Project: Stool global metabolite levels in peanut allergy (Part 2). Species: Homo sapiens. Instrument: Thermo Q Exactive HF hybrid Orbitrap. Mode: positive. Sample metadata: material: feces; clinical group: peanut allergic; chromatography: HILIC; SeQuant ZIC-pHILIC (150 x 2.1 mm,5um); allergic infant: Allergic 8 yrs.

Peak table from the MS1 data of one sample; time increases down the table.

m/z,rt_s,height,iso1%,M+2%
176.9174,1654,1.6e5,-,-
414.7419,1656,1.1e5,-,-
260.8585,1657,1.7e5,-,-
638.7014,1657,1.7e5,13,48
476.7421,1657,1.6e5,-,-
360.8153,1657,1.4e5,-,-
376.7870,1658,5.9e5,4,25
438.7875,1658,4.8e5,5,37
180.8716,1658,3.7e5,-,-
538.7467,1658,2.0e5,5,50
476.7464,1658,1.5e5,-,-
243.9814,1658,1.1e5,-,-
216.8681,1659,7.3e5,-,-
314.7867,1659,4.9e5,2,31
234.8402,1659,2.2e5,-,-
538.7429,1659,2.0e5,5,48
298.8145,1659,1.7e5,-,-
213.0987,1659,1.2e5,-,-
298.8121,1661,1.8e5,-,-
194.8772,1661,1.7e5,-,-
260.8564,1661,1.6e5,-,-
360.8121,1661,1.5e5,-,-
98.9264,1661,1.3e5,-,-
378.7839,1662,1.7e5,-,-
322.8591,1662,1.7e5,-,-
300.6466,1662,1.1e5,35,-
234.8406,1663,2.4e5,-,-
322.8565,1663,1.8e5,-,-
94.9138,1663,1.8e5,-,-
638.7026,1663,1.6e5,-,-
74.0972,1667,1.8e5,-,-
176.9184,1667,1.4e5,-,-
94.9468,1668,1.8e5,-,-
86.0970,1671,2.2e5,-,-
153.9581,1675,1.5e5,-,-
86.0971,1678,2.4e5,-,-
216.8681,1679,2.2e5,-,-
143.0400,1689,1.2e5,-,-
200.8943,1694,1.3e5,-,-
205.1914,1695,3.3e5,-,-
184.9203,1702,1.8e5,-,-
250.0516,1708,1.7e5,-,-
74.0608,1748,1.5e5,-,-
74.0608,1776,1.5e5,-,-
